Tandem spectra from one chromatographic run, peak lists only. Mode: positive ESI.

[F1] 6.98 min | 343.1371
{163.073, 100%}
{105.032, 45%}
{164.076, 14%}
{341.266, 7%}
{323.265, 6%}
{106.034, 5%}
{299.686, 5%}
{144.091, 5%}
{334.216, 5%}
{341.194, 5%}
{240.230, 4%}
{245.024, 4%}
{267.020, 4%}

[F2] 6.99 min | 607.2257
{163.072, 100%}
{105.032, 21%}
{221.112, 10%}
{337.102, 10%}
{267.163, 9%}
{415.181, 9%}
{427.174, 9%}
{274.174, 8%}
{291.120, 8%}
{514.376, 8%}
{145.061, 7%}
{243.222, 7%}
{303.214, 7%}
{353.189, 7%}
{165.075, 7%}
{223.147, 7%}
{367.139, 7%}
{95.082, 6%}
{169.097, 6%}
{219.117, 6%}
{220.022, 6%}
{222.125, 6%}
{249.146, 6%}
{273.025, 6%}
{319.150, 6%}
{437.299, 6%}
{449.313, 6%}
{149.129, 6%}
{237.152, 6%}
{433.350, 6%}
{161.084, 6%}
{207.063, 6%}
{273.167, 6%}
{276.177, 6%}
{399.349, 6%}
{401.215, 6%}

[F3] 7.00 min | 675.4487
{365.134, 100%}
{337.103, 65%}
{366.139, 12%}
{338.106, 7%}
{163.073, 5%}
{343.150, 4%}
{673.335, 4%}

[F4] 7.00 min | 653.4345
{337.102, 100%}
{338.106, 17%}
{339.105, 12%}
{365.137, 6%}

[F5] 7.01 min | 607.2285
{163.072, 100%}
{105.033, 70%}
{164.076, 21%}
{365.135, 14%}
{446.359, 12%}
{366.139, 11%}
{105.065, 8%}
{199.124, 8%}
{502.822, 8%}
{233.076, 8%}
{493.817, 8%}
{165.084, 7%}
{215.145, 7%}
{239.131, 7%}
{267.107, 7%}
{369.125, 7%}
{434.087, 7%}
{261.056, 7%}
{314.165, 7%}
{346.203, 7%}
{423.008, 7%}
{436.281, 7%}
{541.158, 7%}
{569.304, 7%}
{445.390, 7%}
{163.043, 6%}
{293.159, 6%}
{398.857, 6%}
{418.310, 6%}
{605.370, 6%}
{177.084, 6%}
{212.111, 6%}
{230.087, 6%}
{265.138, 6%}
{428.184, 6%}
{436.314, 6%}

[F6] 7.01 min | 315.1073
{149.058, 100%}
{105.032, 31%}
{177.087, 15%}
{313.161, 12%}
{107.037, 5%}
{193.160, 5%}
{206.045, 5%}
{221.151, 5%}
{291.120, 5%}
{178.089, 5%}
{313.223, 5%}
{165.162, 4%}
{179.093, 4%}

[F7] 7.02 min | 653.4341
{337.103, 100%}
{338.105, 20%}
{365.132, 8%}
{644.953, 5%}
{339.106, 5%}

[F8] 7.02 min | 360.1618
{163.073, 100%}
{105.033, 36%}
{164.077, 11%}
{106.034, 5%}

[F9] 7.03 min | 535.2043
{533.333, 100%}
{106.034, 84%}
{105.031, 74%}
{325.187, 74%}
{133.086, 71%}
{297.148, 71%}
{365.133, 71%}
{166.055, 68%}
{245.138, 68%}
{136.978, 65%}
{175.148, 65%}
{338.094, 65%}
{217.123, 61%}
{269.250, 61%}
{469.278, 61%}
{532.373, 58%}
{275.198, 48%}
{392.215, 48%}
{533.372, 48%}
{516.373, 45%}

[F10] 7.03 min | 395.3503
{195.121, 100%}
{377.323, 66%}
{378.327, 33%}
{159.116, 29%}
{133.085, 23%}
{145.099, 22%}
{255.207, 20%}
{177.111, 15%}
{177.089, 12%}
{196.123, 11%}
{271.259, 11%}
{213.157, 11%}
{111.116, 10%}
{119.085, 10%}
{130.078, 10%}
{189.160, 9%}
{199.143, 9%}
{275.270, 9%}
{289.284, 9%}
{161.130, 9%}
{134.101, 8%}
{131.083, 8%}
{283.236, 8%}
{241.190, 8%}
{107.067, 8%}
{163.147, 8%}
{123.115, 7%}
{107.083, 7%}
{227.175, 7%}
{379.327, 7%}
{105.067, 7%}
{121.098, 7%}
{147.114, 7%}
{157.100, 7%}
{185.129, 7%}
{135.117, 6%}

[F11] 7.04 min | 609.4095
{601.421, 100%}
{600.922, 92%}
{395.363, 89%}
{163.074, 77%}
{221.116, 65%}
{133.085, 54%}
{164.075, 51%}
{105.031, 42%}
{396.369, 41%}
{267.151, 33%}
{241.190, 30%}
{177.108, 29%}
{211.145, 28%}
{365.129, 28%}
{607.262, 25%}
{337.106, 23%}
{291.113, 22%}
{430.371, 21%}
{297.241, 20%}
{414.265, 20%}
{492.426, 20%}
{145.102, 19%}
{243.117, 19%}
{601.463, 19%}
{107.080, 19%}
{199.144, 19%}
{307.257, 19%}
{330.154, 19%}
{366.327, 19%}
{369.132, 19%}
{377.211, 19%}
{606.375, 19%}
{144.077, 18%}
{285.278, 18%}
{601.928, 18%}

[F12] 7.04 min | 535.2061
{533.343, 100%}
{414.983, 74%}
{159.119, 64%}
{297.049, 62%}
{488.780, 62%}
{275.194, 59%}
{338.928, 59%}
{511.507, 59%}
{109.060, 56%}
{521.299, 56%}
{175.161, 54%}
{221.960, 54%}
{222.100, 54%}
{380.134, 54%}
{384.777, 54%}
{418.270, 54%}
{197.084, 51%}
{221.147, 51%}
{317.217, 51%}
{337.097, 51%}
{177.089, 49%}
{179.002, 49%}
{237.128, 49%}
{464.308, 49%}
{533.535, 49%}
{533.448, 36%}

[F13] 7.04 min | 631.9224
{629.232, 100%}
{630.235, 44%}
{261.107, 32%}
{409.123, 29%}
{337.103, 19%}
{507.191, 13%}
{410.123, 7%}
{508.199, 6%}
{287.085, 6%}
{377.194, 5%}
{189.009, 4%}
{338.094, 4%}

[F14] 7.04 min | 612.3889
{609.435, 100%}
{609.941, 83%}
{610.435, 43%}
{395.364, 37%}
{377.218, 21%}
{337.102, 21%}
{177.091, 20%}
{396.371, 20%}
{333.184, 19%}
{411.358, 18%}
{600.919, 16%}
{447.376, 14%}
{603.396, 14%}
{133.083, 13%}
{429.374, 13%}
{603.895, 13%}
{601.422, 12%}
{131.086, 11%}
{367.244, 11%}
{298.164, 10%}
{227.114, 10%}
{325.869, 10%}
{385.245, 10%}
{500.444, 10%}
{145.102, 10%}
{178.123, 10%}
{381.108, 10%}
{608.085, 10%}
{98.971, 9%}
{421.247, 9%}
{523.230, 9%}

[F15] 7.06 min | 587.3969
{578.906, 100%}
{133.083, 63%}
{579.410, 58%}
{581.888, 37%}
{579.916, 32%}
{133.106, 31%}
{557.408, 28%}
{581.381, 24%}
{111.042, 21%}
{376.098, 20%}
{377.207, 20%}
{340.229, 20%}
{117.092, 18%}
{146.088, 17%}
{151.093, 17%}
{345.153, 17%}
{157.184, 16%}
{177.111, 16%}
{265.170, 16%}
{306.791, 16%}
{323.215, 16%}
{329.295, 16%}
{333.185, 16%}
{349.775, 16%}
{419.216, 16%}
{427.296, 16%}
{482.302, 16%}
{585.809, 16%}
{144.073, 16%}
{215.142, 16%}
{569.477, 16%}
{582.882, 16%}

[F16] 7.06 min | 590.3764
{587.424, 100%}
{587.925, 75%}
{588.427, 69%}
{579.408, 31%}
{133.087, 19%}
{365.130, 16%}
{337.097, 16%}
{579.904, 15%}
{578.912, 14%}
{177.113, 13%}
{581.888, 9%}
{144.080, 9%}
{421.239, 8%}
{210.109, 7%}
{352.756, 7%}
{102.067, 7%}
{161.114, 7%}
{353.219, 7%}
{376.202, 7%}
{377.190, 7%}
{463.249, 7%}
{95.084, 7%}
{117.101, 7%}
{122.062, 7%}
{135.098, 7%}
{205.082, 7%}
{221.133, 7%}
{460.213, 7%}
{550.447, 7%}
{581.384, 7%}
{233.125, 6%}
{578.331, 6%}

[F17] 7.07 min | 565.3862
{556.893, 100%}
{557.398, 98%}
{559.376, 47%}
{559.871, 41%}
{133.083, 32%}
{558.390, 31%}
{557.899, 29%}
{124.076, 29%}
{365.133, 24%}
{562.406, 20%}
{458.784, 18%}
{377.216, 17%}
{325.206, 16%}
{209.047, 16%}
{266.147, 16%}
{276.158, 15%}
{327.763, 15%}
{545.844, 15%}
{546.381, 15%}
{144.077, 15%}
{251.073, 15%}

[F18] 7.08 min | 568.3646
{565.409, 100%}
{565.911, 77%}
{566.408, 41%}
{556.894, 38%}
{557.398, 37%}
{177.112, 26%}
{559.370, 22%}
{559.874, 21%}
{557.907, 15%}
{133.086, 15%}
{560.369, 8%}
{561.845, 8%}
{276.164, 7%}
{144.074, 7%}
{329.312, 7%}
{111.070, 7%}
{174.074, 7%}
{472.311, 7%}
{359.181, 7%}

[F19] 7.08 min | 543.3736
{534.883, 100%}
{535.384, 52%}
{537.359, 28%}
{535.886, 21%}
{177.110, 19%}
{133.086, 17%}
{507.492, 16%}
{337.103, 15%}
{436.772, 12%}
{509.991, 12%}
{537.865, 12%}
{155.097, 11%}
{489.493, 10%}
{538.356, 10%}
{535.999, 10%}
{363.198, 9%}
{500.992, 9%}
{124.076, 9%}
{482.323, 9%}
{165.131, 9%}
{210.020, 9%}
{534.261, 9%}
{534.569, 9%}

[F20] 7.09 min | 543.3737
{534.881, 100%}
{535.385, 57%}
{133.084, 51%}
{537.361, 51%}
{535.886, 33%}
{177.110, 23%}
{102.067, 18%}
{509.997, 17%}
{437.277, 15%}
{537.859, 14%}
{287.175, 12%}
{436.768, 12%}
{146.091, 12%}
{295.691, 12%}
{541.331, 11%}
{178.116, 10%}
{161.117, 10%}
{333.193, 10%}
{519.000, 10%}
{329.300, 9%}
{337.100, 9%}
{501.214, 9%}
{419.228, 8%}
{538.354, 8%}
{285.267, 8%}
{445.755, 8%}
{222.138, 8%}
{233.073, 8%}
{305.752, 8%}
{467.340, 8%}
{541.681, 8%}
{124.094, 7%}
{300.203, 7%}
{383.339, 7%}

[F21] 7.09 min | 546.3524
{543.393, 100%}
{543.897, 80%}
{534.883, 73%}
{535.383, 35%}
{544.397, 33%}
{537.358, 31%}
{537.858, 12%}
{538.365, 12%}
{377.208, 12%}
{133.084, 11%}
{535.886, 10%}
{536.389, 10%}
{155.100, 7%}
{329.301, 7%}
{436.775, 7%}
{177.109, 6%}
{333.183, 6%}
{337.103, 6%}
{134.090, 6%}
{166.088, 6%}
{265.169, 5%}
{117.094, 5%}
{243.154, 5%}
{531.113, 5%}
{525.274, 5%}

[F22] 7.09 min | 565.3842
{557.403, 100%}
{337.103, 65%}
{325.195, 53%}
{251.123, 47%}
{563.394, 47%}
{549.388, 42%}
{225.111, 37%}
{556.893, 37%}
{127.147, 36%}
{212.128, 35%}
{273.113, 35%}
{105.031, 33%}
{273.167, 32%}
{417.124, 32%}
{548.881, 32%}
{556.612, 32%}
{344.814, 31%}
{363.217, 30%}
{532.369, 30%}
{289.132, 28%}
{295.683, 28%}
{455.292, 27%}
{133.084, 26%}
{166.093, 26%}
{280.260, 26%}
{283.253, 26%}
{537.363, 26%}
{548.429, 26%}
{552.418, 26%}
{559.891, 26%}
{111.111, 25%}
{305.757, 25%}
{333.177, 25%}
{520.019, 25%}
{559.372, 25%}
{563.855, 25%}

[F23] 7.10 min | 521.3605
{512.867, 100%}
{513.366, 66%}
{515.345, 54%}
{513.873, 34%}
{133.085, 33%}
{515.857, 21%}
{289.160, 13%}
{514.371, 13%}
{516.348, 12%}
{177.087, 11%}
{177.110, 11%}
{374.781, 10%}
{491.386, 10%}
{396.082, 9%}
{295.691, 8%}
{327.756, 8%}
{155.100, 8%}
{124.082, 8%}
{243.152, 8%}
{318.202, 8%}
{406.250, 8%}
{513.502, 8%}
{161.122, 7%}
{232.124, 7%}
{329.308, 7%}
{348.716, 7%}
{414.759, 7%}
{417.733, 7%}
{480.469, 7%}

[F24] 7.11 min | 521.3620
{512.868, 100%}
{513.371, 68%}
{515.848, 23%}
{515.345, 22%}
{133.083, 16%}
{513.874, 12%}
{514.371, 9%}
{516.350, 7%}
{417.245, 7%}
{285.275, 5%}
{352.248, 5%}
{333.187, 5%}
{406.247, 4%}
{507.503, 4%}
{117.089, 4%}
{295.685, 4%}
{134.085, 4%}
{414.759, 4%}
{504.853, 4%}

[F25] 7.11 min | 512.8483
{177.091, 100%}
{504.856, 85%}
{406.749, 81%}
{241.243, 79%}
{486.835, 79%}
{329.298, 75%}
{414.752, 74%}
{406.243, 70%}
{285.279, 68%}
{504.354, 68%}
{102.067, 66%}
{133.085, 62%}
{221.135, 62%}
{265.158, 60%}
{287.178, 51%}
{416.332, 51%}
{349.786, 49%}
{432.767, 49%}
{506.860, 49%}
{141.109, 47%}
{232.127, 47%}
{252.158, 47%}
{509.846, 47%}
{327.757, 45%}
{504.315, 45%}
{233.076, 43%}
{361.729, 43%}
{374.265, 43%}
{417.737, 43%}
{139.031, 42%}
{149.059, 42%}
{205.048, 42%}
{221.049, 42%}
{282.902, 40%}
{493.349, 40%}
{500.938, 40%}

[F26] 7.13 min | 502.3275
{499.368, 100%}
{499.870, 90%}
{493.334, 70%}
{490.856, 64%}
{491.358, 50%}
{493.835, 32%}
{500.371, 29%}
{491.858, 22%}
{285.272, 14%}
{133.084, 14%}
{395.226, 12%}
{392.746, 10%}
{210.114, 9%}
{177.110, 9%}
{492.359, 9%}
{482.861, 8%}
{177.086, 8%}
{329.303, 8%}
{265.163, 7%}
{393.248, 6%}
{494.338, 6%}
{276.151, 6%}
{252.169, 6%}
{492.870, 5%}
{232.124, 5%}
{254.137, 5%}
{395.726, 5%}
{221.134, 5%}
{295.686, 5%}
{399.260, 4%}
{457.303, 4%}
{308.228, 4%}
{465.350, 4%}

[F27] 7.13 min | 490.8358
{392.740, 100%}
{384.234, 84%}
{482.345, 77%}
{285.276, 73%}
{133.085, 58%}
{479.297, 57%}
{487.816, 55%}
{177.109, 54%}
{243.150, 54%}
{265.161, 51%}
{221.136, 49%}
{337.104, 49%}
{471.324, 45%}
{380.891, 42%}
{210.116, 39%}
{486.361, 39%}
{211.139, 38%}
{475.379, 38%}
{489.320, 38%}
{105.033, 36%}
{306.248, 35%}
{479.820, 35%}
{102.067, 34%}
{146.093, 34%}
{147.118, 34%}
{241.245, 34%}
{377.209, 34%}
{387.359, 34%}
{224.158, 32%}
{297.179, 32%}
{315.269, 32%}
{349.767, 32%}
{415.801, 32%}
{488.329, 32%}
{275.718, 31%}
{295.689, 31%}

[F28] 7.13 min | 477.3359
{468.842, 100%}
{471.321, 60%}
{469.345, 51%}
{471.821, 28%}
{469.842, 23%}
{370.733, 18%}
{371.227, 15%}
{133.084, 14%}
{362.217, 11%}
{177.108, 10%}
{460.837, 8%}
{373.209, 8%}
{470.341, 7%}
{471.210, 7%}
{470.849, 6%}
{276.158, 6%}
{328.276, 6%}
{377.207, 6%}
{155.098, 5%}
{337.116, 5%}
{124.083, 5%}
{349.776, 5%}
{219.088, 5%}
{373.703, 5%}
{471.400, 5%}
{102.073, 5%}
{163.086, 5%}
{199.124, 5%}
{297.234, 4%}
{308.213, 4%}

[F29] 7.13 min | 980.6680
{133.083, 100%}
{217.106, 85%}
{313.911, 79%}
{739.405, 79%}
{963.685, 76%}
{713.406, 74%}
{141.088, 71%}
{782.830, 71%}
{157.099, 68%}
{921.991, 68%}
{742.522, 65%}
{176.966, 62%}
{434.079, 62%}
{143.100, 59%}
{180.098, 59%}
{442.328, 59%}
{819.855, 59%}
{851.499, 59%}
{978.951, 59%}
{177.108, 56%}
{243.151, 56%}
{265.158, 56%}
{353.212, 56%}
{365.015, 56%}
{392.986, 56%}
{457.254, 56%}
{567.870, 56%}
{647.397, 56%}
{918.203, 56%}
{923.561, 56%}
{964.696, 41%}
{977.517, 41%}

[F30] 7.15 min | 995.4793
{177.089, 100%}
{377.193, 69%}
{201.110, 63%}
{273.168, 52%}
{577.297, 45%}
{473.272, 36%}
{111.043, 35%}
{601.317, 31%}
{401.214, 29%}
{801.425, 26%}
{777.404, 25%}
{977.506, 25%}
{105.031, 22%}
{129.052, 19%}
{178.091, 18%}
{602.321, 16%}
{378.196, 16%}
{802.427, 16%}
{673.378, 14%}
{255.156, 14%}
{578.303, 12%}
{978.514, 11%}
{183.099, 11%}
{274.170, 11%}
{905.454, 10%}
{402.219, 10%}
{778.410, 10%}
{595.313, 10%}
{979.507, 9%}
{873.485, 7%}
{101.057, 7%}
{474.275, 7%}
{674.380, 7%}
{202.114, 6%}
{923.458, 5%}
{803.427, 5%}

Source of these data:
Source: Homo sapiens
Mass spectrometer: maXis
Preparation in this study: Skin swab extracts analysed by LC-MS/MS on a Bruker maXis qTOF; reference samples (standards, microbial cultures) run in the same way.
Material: skin swab
Dataset: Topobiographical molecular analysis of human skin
